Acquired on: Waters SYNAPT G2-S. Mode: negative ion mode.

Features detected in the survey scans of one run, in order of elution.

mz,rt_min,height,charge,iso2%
1037.174,8.13,1.2e4,3,-
1099.067,8.13,1.2e4,1,-
1096.066,8.13,1.1e4,-,-
363.166,8.13,1.1e4,-,-
1095.949,8.13,1.1e4,-,-
933.604,8.13,9.0e3,-,-
1169.566,8.13,7.2e3,-,-
1164.008,8.13,6.9e3,-,-
443.228,8.13,6.8e3,-,-
114.726,8.13,6.0e3,-,-
1097.472,8.13,5.1e3,-,-
1166.063,8.13,4.5e3,2,-
1170.010,8.13,4.1e3,-,-
343.156,8.15,2.8e4,1,-
831.333,8.15,1.9e4,1,19
427.162,8.15,1.4e4,-,-
155.107,8.15,9.7e3,-,-
1096.128,8.15,7.8e3,-,-
1164.691,8.15,7.7e3,-,-
393.117,8.15,7.7e3,-,-
1096.186,8.15,6.8e3,-,-
1035.229,8.15,6.5e3,-,-
327.182,8.15,5.4e3,-,-
1169.694,8.15,4.6e3,-,-
1097.650,8.15,4.3e3,-,-
114.711,8.15,4.3e3,-,-
114.754,8.15,3.9e3,-,-
115.107,8.15,3.8e3,-,-
264.073,8.16,3.0e4,-,-
223.100,8.16,1.3e4,-,-
541.171,8.16,8.9e3,-,-
1035.170,8.16,6.3e3,-,-
407.173,8.16,5.7e3,-,-
1035.113,8.16,4.7e3,-,-
329.139,8.16,4.3e3,-,-
199.097,8.16,3.6e3,-,-
236.093,8.18,3.1e4,1,-
399.130,8.18,1.8e4,-,-
337.202,8.18,1.3e4,-,-
709.288,8.18,1.2e4,1,-
1164.633,8.18,9.7e3,-,-
695.307,8.18,9.3e3,-,-
1096.007,8.18,8.0e3,-,-
1164.755,8.18,7.8e3,-,-
397.188,8.18,7.4e3,-,-
445.245,8.18,5.7e3,-,-
381.066,8.18,5.3e3,-,-
835.364,8.18,5.3e3,-,-
1164.824,8.18,5.2e3,-,-
164.107,8.18,4.1e3,-,-
513.235,8.20,1.9e4,1,-
367.050,8.20,1.8e4,1,-
637.253,8.20,1.7e4,-,-
203.128,8.20,9.8e3,-,-
1179.893,8.20,9.1e3,-,-
1179.832,8.20,8.8e3,-,-
403.162,8.20,6.7e3,-,-
1179.522,8.20,5.5e3,2,-
418.191,8.20,5.0e3,-,-
245.048,8.20,4.7e3,-,-
373.150,8.20,3.8e3,-,-
558.138,8.20,3.6e3,-,-
663.291,8.20,3.5e3,-,-
639.268,8.22,1.7e4,1,-
373.224,8.22,1.6e4,-,-
419.229,8.22,1.5e4,-,-
423.167,8.22,1.5e4,1,-
447.223,8.22,1.2e4,-,-
383.208,8.22,1.1e4,-,-
1179.769,8.22,9.2e3,-,-
1179.704,8.22,8.9e3,-,-
321.192,8.22,6.7e3,-,-
411.167,8.22,5.7e3,-,-
271.156,8.22,5.2e3,-,-
369.228,8.22,4.8e3,-,-
405.158,8.22,4.5e3,-,-
374.165,8.22,4.1e3,-,-
467.229,8.22,3.8e3,-,-
351.181,8.22,3.2e3,-,-
419.136,8.23,2.9e4,1,-
495.261,8.23,2.6e4,-,-
453.214,8.23,1.7e4,1,-
431.193,8.23,1.6e4,1,-
151.076,8.23,1.3e4,-,-
349.092,8.23,1.1e4,-,-
613.115,8.23,1.1e4,-,-
599.110,8.23,6.8e3,-,-
641.282,8.23,6.7e3,-,-
552.283,8.23,6.3e3,-,-
471.224,8.23,5.9e3,-,-
557.208,8.23,5.6e3,-,-
297.128,8.23,5.5e3,-,-
527.210,8.23,5.2e3,-,-
421.151,8.23,5.0e3,-,-
265.111,8.23,5.0e3,-,-
693.294,8.23,4.1e3,-,-
375.203,8.23,3.9e3,-,-
422.140,8.25,3.1e4,1,-
406.209,8.25,2.1e4,-,-
503.288,8.25,1.5e4,-,-
